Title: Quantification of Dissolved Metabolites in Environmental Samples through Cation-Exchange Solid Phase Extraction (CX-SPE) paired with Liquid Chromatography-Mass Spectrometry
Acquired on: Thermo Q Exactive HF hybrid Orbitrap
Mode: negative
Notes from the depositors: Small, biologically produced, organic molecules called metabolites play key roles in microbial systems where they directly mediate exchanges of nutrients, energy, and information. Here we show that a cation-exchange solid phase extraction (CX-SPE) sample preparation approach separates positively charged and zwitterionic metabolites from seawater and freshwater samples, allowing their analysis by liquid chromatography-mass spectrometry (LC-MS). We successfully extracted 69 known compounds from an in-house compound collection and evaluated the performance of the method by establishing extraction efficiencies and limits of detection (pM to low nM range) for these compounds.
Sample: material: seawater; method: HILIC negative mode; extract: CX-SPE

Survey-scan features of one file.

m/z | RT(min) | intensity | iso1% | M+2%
243.088 | 3.59 | 3.6e4 | - | -
145.040 | 3.60 | 4.5e4 | - | -
137.071 | 3.60 | 3.9e4 | - | -
178.073 | 3.62 | 4.4e4 | - | -
151.051 | 3.62 | 4.0e4 | - | -
87.019 | 3.65 | 7.4e4 | - | -
153.030 | 3.65 | 4.1e4 | - | -
213.015 | 3.68 | 3.8e4 | - | -
225.982 | 3.70 | 2.2e5 | - | -
188.939 | 3.70 | 6.7e4 | - | -
127.076 | 3.70 | 5.2e4 | - | -
285.271 | 3.70 | 4.0e4 | - | -
93.018 | 3.70 | 4.0e4 | - | -
154.062 | 3.70 | 3.5e4 | - | -
175.062 | 3.71 | 2.6e5 | - | -
173.083 | 3.71 | 2.5e5 | - | -
201.023 | 3.71 | 2.3e5 | - | -
172.062 | 3.71 | 2.2e5 | - | -
99.019 | 3.71 | 2.2e5 | - | -
93.008 | 3.71 | 2.2e5 | - | -
97.040 | 3.71 | 2.1e5 | - | -
189.078 | 3.71 | 2.1e5 | - | -
116.024 | 3.71 | 2.1e5 | - | -
123.067 | 3.71 | 2.1e5 | - | -
108.019 | 3.71 | 2.0e5 | - | -
67.029 | 3.71 | 1.7e5 | - | -
121.040 | 3.71 | 1.6e5 | - | -
94.029 | 3.71 | 1.6e5 | - | -
104.024 | 3.71 | 1.5e5 | - | -
190.073 | 3.71 | 1.5e5 | - | -
69.008 | 3.71 | 1.5e5 | - | -
76.987 | 3.71 | 1.3e5 | - | -
148.062 | 3.71 | 1.3e5 | - | -
94.040 | 3.71 | 1.2e5 | - | -
79.029 | 3.71 | 1.1e5 | - | -
133.040 | 3.71 | 1.0e5 | - | -
84.044 | 3.71 | 1.0e5 | - | -
119.024 | 3.71 | 9.8e4 | - | -
135.030 | 3.71 | 9.6e4 | - | -
138.030 | 3.71 | 8.7e4 | - | -
98.035 | 3.71 | 8.5e4 | - | -
204.089 | 3.71 | 8.2e4 | - | -
117.045 | 3.71 | 7.1e4 | - | -
147.031 | 3.71 | 7.0e4 | - | -
155.035 | 3.71 | 6.6e4 | - | -
230.105 | 3.71 | 6.3e4 | - | -
117.020 | 3.71 | 6.1e4 | - | -
187.073 | 3.71 | 5.8e4 | - | -
179.057 | 3.71 | 5.5e4 | - | -
199.062 | 3.71 | 5.4e4 | - | -
176.083 | 3.71 | 5.3e4 | - | -
170.046 | 3.71 | 5.0e4 | - | -
193.073 | 3.71 | 4.9e4 | - | -
229.084 | 3.71 | 4.8e4 | - | -
189.089 | 3.71 | 4.7e4 | - | -
170.101 | 3.71 | 4.1e4 | - | -
138.066 | 3.73 | 2.1e5 | - | -
155.071 | 3.73 | 1.7e5 | - | -
149.046 | 3.73 | 1.6e5 | - | -
61.027 | 3.73 | 8.6e4 | - | -
158.047 | 3.73 | 8.5e4 | - | -
227.157 | 3.73 | 7.4e4 | - | -
94.004 | 3.73 | 4.6e4 | - | -
207.050 | 3.73 | 4.1e4 | - | -
198.954 | 3.73 | 4.1e4 | - | -
61.017 | 3.75 | 1.3e5 | - | -
111.008 | 3.75 | 4.1e4 | - | -
125.071 | 3.75 | 3.7e4 | - | -
155.988 | 3.76 | 2.8e5 | - | -
103.039 | 3.76 | 1.2e5 | - | -
76.003 | 3.76 | 9.9e4 | - | -
226.990 | 3.76 | 9.3e4 | - | -
157.012 | 3.76 | 5.8e4 | - | -
226.010 | 3.76 | 5.5e4 | - | -
269.104 | 3.76 | 4.9e4 | - | -
101.035 | 3.76 | 3.9e4 | - | -
79.956 | 3.78 | 2.0e5 | - | -
209.987 | 3.78 | 8.6e4 | - | -
61.004 | 3.78 | 6.5e4 | - | -
167.053 | 3.79 | 1.3e5 | - | -
89.013 | 3.79 | 1.3e5 | - | -
142.040 | 3.79 | 6.6e4 | - | -
129.030 | 3.79 | 5.3e4 | - | -
61.006 | 3.79 | 4.9e4 | - | -
100.960 | 3.79 | 4.5e4 | - | -
222.078 | 3.79 | 4.4e4 | - | -
116.958 | 3.79 | 3.7e4 | - | -
74.961 | 3.79 | 3.6e4 | - | -
269.249 | 3.79 | 3.5e4 | - | -
61.116 | 3.81 | 1.7e5 | - | -
187.098 | 3.81 | 4.5e4 | - | -
257.240 | 3.81 | 4.2e4 | - | -
94.962 | 3.81 | 4.1e4 | - | -
110.975 | 3.82 | 1.1e5 | - | -
212.131 | 3.82 | 8.3e4 | - | -
146.046 | 3.82 | 5.8e4 | - | -
227.105 | 3.82 | 5.4e4 | - | -
211.074 | 3.82 | 4.7e4 | - | -
172.070 | 3.82 | 4.0e4 | - | -
232.925 | 3.84 | 1.3e5 | - | -
100.003 | 3.84 | 5.8e4 | - | -
134.972 | 3.84 | 5.1e4 | - | -
155.946 | 3.84 | 4.9e4 | - | -
147.019 | 3.84 | 4.7e4 | - | -
78.973 | 3.84 | 4.1e4 | - | -
194.906 | 3.86 | 9.6e4 | - | -
286.913 | 3.86 | 9.6e4 | - | -
115.029 | 3.86 | 7.0e4 | - | -
122.035 | 3.87 | 1.8e5 | - | -
113.023 | 3.87 | 9.3e4 | - | -
108.044 | 3.87 | 6.1e4 | - | -
152.035 | 3.87 | 4.7e4 | - | -
197.083 | 3.87 | 4.2e4 | - | -
93.020 | 3.87 | 4.1e4 | - | -
178.062 | 3.87 | 3.9e4 | - | -
208.934 | 3.89 | 2.6e5 | - | -
87.008 | 3.89 | 2.5e5 | - | -
272.019 | 3.89 | 1.5e5 | - | -
258.922 | 3.89 | 7.0e4 | - | -
170.082 | 3.89 | 5.1e4 | - | -
227.058 | 3.89 | 4.9e4 | - | -
419.187 | 3.89 | 4.6e4 | - | -
420.171 | 3.89 | 4.0e4 | - | -
183.004 | 3.89 | 3.5e4 | - | -
421.170 | 3.90 | 4.8e4 | - | -
94.963 | 3.90 | 3.6e4 | - | -
82.953 | 3.92 | 9.2e4 | - | -
228.070 | 3.92 | 5.4e4 | - | -
199.098 | 3.92 | 4.8e4 | - | -
61.010 | 3.92 | 4.1e4 | - | -
194.076 | 3.93 | 1.2e5 | - | -
326.188 | 3.93 | 5.7e4 | - | -
255.100 | 3.95 | 4.9e4 | - | -
167.053 | 4.00 | 1.3e5 | - | -
116.029 | 4.00 | 8.3e4 | - | -
119.034 | 4.00 | 7.0e4 | - | -
209.999 | 4.00 | 6.8e4 | - | -
155.001 | 4.00 | 5.3e4 | - | -
285.271 | 4.01 | 4.8e4 | - | -
113.060 | 4.01 | 4.7e4 | - | -
61.002 | 4.06 | 1.1e5 | - | -
155.018 | 4.06 | 4.6e4 | - | -
386.183 | 4.07 | 4.5e4 | - | -
173.957 | 4.09 | 1.1e5 | - | -
61.004 | 4.09 | 6.6e4 | - | -
288.910 | 4.09 | 5.0e4 | - | -
379.138 | 4.09 | 3.6e4 | - | -
113.032 | 4.09 | 3.5e4 | - | -
167.053 | 4.11 | 1.3e5 | - | -
212.016 | 4.11 | 6.7e4 | - | -
242.013 | 4.11 | 6.4e4 | - | -
326.115 | 4.11 | 4.3e4 | - | -
215.093 | 4.11 | 3.7e4 | - | -
129.030 | 4.11 | 3.7e4 | - | -
312.173 | 4.11 | 3.6e4 | - | -
141.000 | 4.14 | 1.3e5 | - | -
61.116 | 4.15 | 1.5e5 | - | -
61.027 | 4.15 | 7.2e4 | - | -
194.940 | 4.17 | 6.6e4 | - | -
225.077 | 4.17 | 4.6e4 | - | -
147.067 | 4.18 | 2.9e5 | - | -
90.009 | 4.18 | 2.3e5 | - | -
108.056 | 4.18 | 2.0e5 | - | -
135.067 | 4.18 | 1.8e5 | - | -
175.062 | 4.18 | 1.8e5 | - | -
173.083 | 4.18 | 1.7e5 | - | -
134.071 | 4.18 | 1.5e5 | - | -
89.013 | 4.18 | 1.2e5 | - | -
210.078 | 4.18 | 1.1e5 | - | -
199.073 | 4.18 | 5.9e4 | - | -
243.008 | 4.18 | 4.7e4 | - | -
121.059 | 4.18 | 4.6e4 | - | -
96.044 | 4.18 | 3.8e4 | - | -
122.035 | 4.20 | 2.4e5 | - | -
66.009 | 4.20 | 2.2e5 | - | -
177.078 | 4.20 | 1.9e5 | - | -
162.067 | 4.20 | 1.7e5 | - | -
116.024 | 4.20 | 1.7e5 | - | -
162.078 | 4.20 | 1.6e5 | - | -
121.040 | 4.20 | 1.4e5 | - | -
69.008 | 4.20 | 1.3e5 | - | -
134.059 | 4.20 | 6.0e4 | - | -
76.003 | 4.20 | 6.0e4 | - | -
158.072 | 4.20 | 5.8e4 | - | -
227.105 | 4.20 | 5.2e4 | - | -
117.045 | 4.20 | 5.2e4 | - | -
149.083 | 4.20 | 5.0e4 | - | -
151.051 | 4.20 | 4.0e4 | - | -
171.831 | 4.20 | 3.8e4 | - | -
151.070 | 4.20 | 3.7e4 | - | -
131.061 | 4.20 | 3.6e4 | - | -
140.046 | 4.25 | 5.1e4 | - | -
61.005 | 4.25 | 4.5e4 | - | -
148.070 | 4.25 | 3.6e4 | - | -
61.001 | 4.26 | 2.3e5 | - | -
167.053 | 4.26 | 1.1e5 | - | -
255.100 | 4.26 | 4.5e4 | - | -
94.962 | 4.26 | 4.2e4 | - | -
275.093 | 4.26 | 3.5e4 | - | -
61.017 | 4.28 | 1.2e5 | - | -
76.987 | 4.28 | 8.2e4 | - | -
139.998 | 4.28 | 6.7e4 | - | -
273.077 | 4.28 | 3.6e4 | - | -
78.973 | 4.29 | 4.3e4 | - | -
366.036 | 4.29 | 4.1e4 | - | -
88.039 | 4.29 | 3.8e4 | - | -
188.986 | 4.29 | 3.5e4 | - | -
144.056 | 4.31 | 1.7e5 | - | -
115.029 | 4.31 | 5.8e4 | - | -
179.057 | 4.31 | 5.5e4 | - | -
176.082 | 4.31 | 5.1e4 | - | -
200.057 | 4.31 | 4.3e4 | - | -
108.995 | 4.33 | 4.8e4 | - | -
198.954 | 4.33 | 4.2e4 | - | -
208.042 | 4.33 | 3.5e4 | - | -
239.093 | 4.34 | 4.3e4 | - | -
99.044 | 4.34 | 3.6e4 | - | -
310.130 | 4.34 | 3.6e4 | - | -
141.000 | 4.39 | 1.1e5 | - | -
261.114 | 4.40 | 3.6e4 | - | -
111.008 | 4.40 | 3.6e4 | - | -
167.053 | 4.42 | 1.3e5 | - | -
125.899 | 4.44 | 4.8e4 | - | -
257.240 | 4.44 | 4.4e4 | - | -
101.060 | 4.45 | 1.6e5 | - | -
210.932 | 4.45 | 1.1e5 | - | -
119.060 | 4.45 | 9.7e4 | - | -
328.156 | 4.45 | 6.2e4 | - | -
109.941 | 4.45 | 5.0e4 | - | -
250.145 | 4.45 | 4.5e4 | - | -
119.048 | 4.45 | 4.1e4 | - | -
88.003 | 4.45 | 4.1e4 | - | -
129.030 | 4.45 | 3.9e4 | - | -
229.993 | 4.45 | 3.7e4 | - | -
191.094 | 4.47 | 8.9e4 | - | -
168.030 | 4.47 | 3.9e4 | - | -
285.271 | 4.47 | 3.5e4 | - | -
178.054 | 4.48 | 5.2e4 | - | -
172.070 | 4.50 | 5.3e4 | - | -
158.054 | 4.50 | 4.7e4 | - | -
136.862 | 4.50 | 3.9e4 | - | -
95.984 | 4.50 | 3.9e4 | - | -
151.039 | 4.50 | 3.7e4 | - | -
61.001 | 4.53 | 2.4e5 | - | -
61.017 | 4.55 | 1.3e5 | - | -
174.954 | 4.55 | 7.7e4 | - | -
170.082 | 4.56 | 5.4e4 | - | -
152.035 | 4.56 | 3.7e4 | - | -
123.067 | 4.58 | 2.0e5 | - | -
141.001 | 4.58 | 1.5e5 | - | -
167.053 | 4.58 | 1.3e5 | - | -
326.188 | 4.58 | 5.9e4 | - | -
93.018 | 4.58 | 4.6e4 | - | -
420.171 | 4.58 | 4.4e4 | - | -
162.078 | 4.59 | 2.8e5 | - | -
172.062 | 4.59 | 2.8e5 | - | -
175.062 | 4.59 | 2.8e5 | - | -
144.056 | 4.59 | 2.7e5 | - | -
135.067 | 4.59 | 2.6e5 | - | -
96.056 | 4.59 | 2.6e5 | - | -
198.078 | 4.59 | 2.6e5 | - | -
146.072 | 4.59 | 2.6e5 | - | -
177.078 | 4.59 | 2.4e5 | - | -
173.083 | 4.59 | 2.4e5 | - | -
189.078 | 4.59 | 2.3e5 | - | -
93.008 | 4.59 | 2.3e5 | - | -
89.013 | 4.59 | 2.3e5 | - | -
149.046 | 4.59 | 2.0e5 | - | -
225.090 | 4.59 | 1.9e5 | - | -
190.073 | 4.59 | 1.9e5 | - | -
200.094 | 4.59 | 1.9e5 | - | -
119.061 | 4.59 | 1.7e5 | - | -
185.083 | 4.59 | 1.7e5 | - | -
161.046 | 4.59 | 1.6e5 | - | -
183.067 | 4.59 | 1.5e5 | - | -
188.094 | 4.59 | 1.4e5 | - | -
146.035 | 4.59 | 1.4e5 | - | -
135.056 | 4.59 | 1.2e5 | - | -
117.019 | 4.59 | 1.1e5 | - | -
164.082 | 4.59 | 1.1e5 | - | -
125.035 | 4.59 | 1.0e5 | - | -
158.072 | 4.59 | 1.0e5 | - | -
243.100 | 4.59 | 9.7e4 | - | -
239.106 | 4.59 | 9.3e4 | - | -
237.090 | 4.59 | 9.1e4 | - | -
203.093 | 4.59 | 8.9e4 | - | -
134.059 | 4.59 | 8.4e4 | - | -
119.034 | 4.59 | 7.7e4 | - | -
212.132 | 4.59 | 7.7e4 | - | -
117.045 | 4.59 | 6.9e4 | - | -
140.046 | 4.59 | 6.5e4 | - | -
179.057 | 4.59 | 5.9e4 | - | -
123.019 | 4.59 | 5.6e4 | - | -
178.062 | 4.59 | 5.2e4 | - | -
147.056 | 4.59 | 5.2e4 | - | -
158.035 | 4.59 | 5.0e4 | - | -
192.089 | 4.59 | 4.6e4 | - | -
176.094 | 4.59 | 4.4e4 | - | -
215.105 | 4.59 | 4.4e4 | - | -
115.050 | 4.59 | 4.3e4 | - | -
137.071 | 4.59 | 4.1e4 | - | -
162.982 | 4.59 | 3.9e4 | - | -
82.960 | 4.61 | 4.7e4 | - | -
288.910 | 4.62 | 5.0e4 | - | -
72.992 | 4.64 | 1.1e5 | - | -
150.030 | 4.64 | 5.2e4 | - | -
162.030 | 4.64 | 4.6e4 | - | -
211.062 | 4.64 | 3.8e4 | - | -
107.024 | 4.67 | 2.8e5 | - | -
65.997 | 4.67 | 2.6e5 | - | -
99.019 | 4.67 | 2.6e5 | - | -
162.078 | 4.67 | 2.5e5 | - | -
134.071 | 4.67 | 2.4e5 | - | -
162.067 | 4.67 | 2.4e5 | - | -
67.029 | 4.67 | 2.3e5 | - | -
108.019 | 4.67 | 2.3e5 | - | -
97.040 | 4.67 | 2.3e5 | - | -
161.083 | 4.67 | 2.0e5 | - | -
69.008 | 4.67 | 2.0e5 | - | -
121.040 | 4.67 | 1.9e5 | - | -
184.062 | 4.67 | 1.4e5 | - | -
160.062 | 4.67 | 1.4e5 | - | -
76.987 | 4.67 | 1.4e5 | - | -
174.078 | 4.67 | 1.3e5 | - | -
79.029 | 4.67 | 1.2e5 | - | -
98.035 | 4.67 | 1.1e5 | - | -
84.019 | 4.67 | 1.1e5 | - | -
133.059 | 4.67 | 1.1e5 | - | -
191.094 | 4.67 | 1.1e5 | - | -
151.062 | 4.67 | 9.7e4 | - | -
120.019 | 4.67 | 9.5e4 | - | -
199.074 | 4.67 | 9.2e4 | - | -
93.045 | 4.67 | 9.1e4 | - | -
122.071 | 4.67 | 9.1e4 | - | -
164.046 | 4.67 | 7.9e4 | - | -
307.052 | 4.67 | 7.5e4 | - | -
139.050 | 4.67 | 7.3e4 | - | -
76.003 | 4.67 | 7.2e4 | - | -
94.004 | 4.67 | 6.9e4 | - | -
191.057 | 4.67 | 6.6e4 | - | -
200.057 | 4.67 | 6.6e4 | - | -
230.105 | 4.67 | 6.5e4 | - | -
84.044 | 4.67 | 6.5e4 | - | -
137.046 | 4.67 | 6.3e4 | - | -
229.084 | 4.67 | 6.1e4 | - | -
146.055 | 4.67 | 5.9e4 | - | -
193.073 | 4.67 | 4.7e4 | - | -
159.030 | 4.67 | 4.1e4 | - | -
126.030 | 4.67 | 3.9e4 | - | -
212.019 | 4.69 | 6.9e4 | - | -
312.173 | 4.69 | 4.4e4 | - | -
131.043 | 4.69 | 3.5e4 | - | -
386.183 | 4.70 | 3.9e4 | - | -
94.963 | 4.72 | 4.1e4 | - | -
140.985 | 4.73 | 5.2e4 | - | -
61.004 | 4.73 | 5.2e4 | - | -
165.041 | 4.73 | 5.1e4 | - | -
151.039 | 4.73 | 4.2e4 | - | -
117.055 | 4.75 | 8.1e4 | - | -
116.024 | 4.78 | 1.7e5 | - | -
202.073 | 4.78 | 1.4e5 | - | -
158.046 | 4.78 | 1.0e5 | - | -
119.024 | 4.78 | 9.1e4 | - | -
188.057 | 4.78 | 9.0e4 | - | -
223.074 | 4.78 | 4.4e4 | - | -
121.059 | 4.78 | 4.1e4 | - | -
261.097 | 4.80 | 2.1e5 | - | -
91.039 | 4.80 | 5.4e4 | - | -
265.157 | 4.80 | 5.0e4 | - | -
313.931 | 4.81 | 1.5e5 | - | -
260.130 | 4.81 | 4.6e4 | - | -
119.946 | 4.81 | 3.9e4 | - | -
140.035 | 4.83 | 7.7e4 | - | -
101.023 | 4.84 | 6.5e4 | - | -
212.016 | 4.84 | 6.2e4 | - | -
103.039 | 4.84 | 4.5e4 | - | -
138.035 | 4.84 | 4.3e4 | - | -
108.019 | 4.86 | 1.9e5 | - | -
135.030 | 4.86 | 8.6e4 | - | -
444.199 | 4.86 | 7.2e4 | - | -
94.040 | 4.86 | 6.7e4 | - | -
61.861 | 4.87 | 1.0e5 | - | -
271.075 | 4.87 | 6.4e4 | - | -
126.904 | 4.89 | 8.6e4 | - | -
167.053 | 4.92 | 1.3e5 | - | -
334.071 | 4.92 | 1.3e5 | - | -
115.029 | 4.92 | 6.9e4 | - | -
251.032 | 4.94 | 1.5e5 | - | -
212.018 | 4.94 | 7.7e4 | - | -
281.249 | 4.94 | 6.0e4 | - | -
90.009 | 4.97 | 2.6e5 | - | -
198.078 | 4.97 | 2.6e5 | - | -
249.970 | 4.97 | 1.9e5 | - | -
173.046 | 4.97 | 1.4e5 | - | -
210.079 | 4.97 | 1.4e5 | - | -
160.051 | 4.97 | 1.3e5 | - | -
156.056 | 4.97 | 1.3e5 | - | -
201.078 | 4.97 | 1.1e5 | - | -
211.074 | 4.97 | 1.1e5 | - | -
204.089 | 4.97 | 9.8e4 | - | -
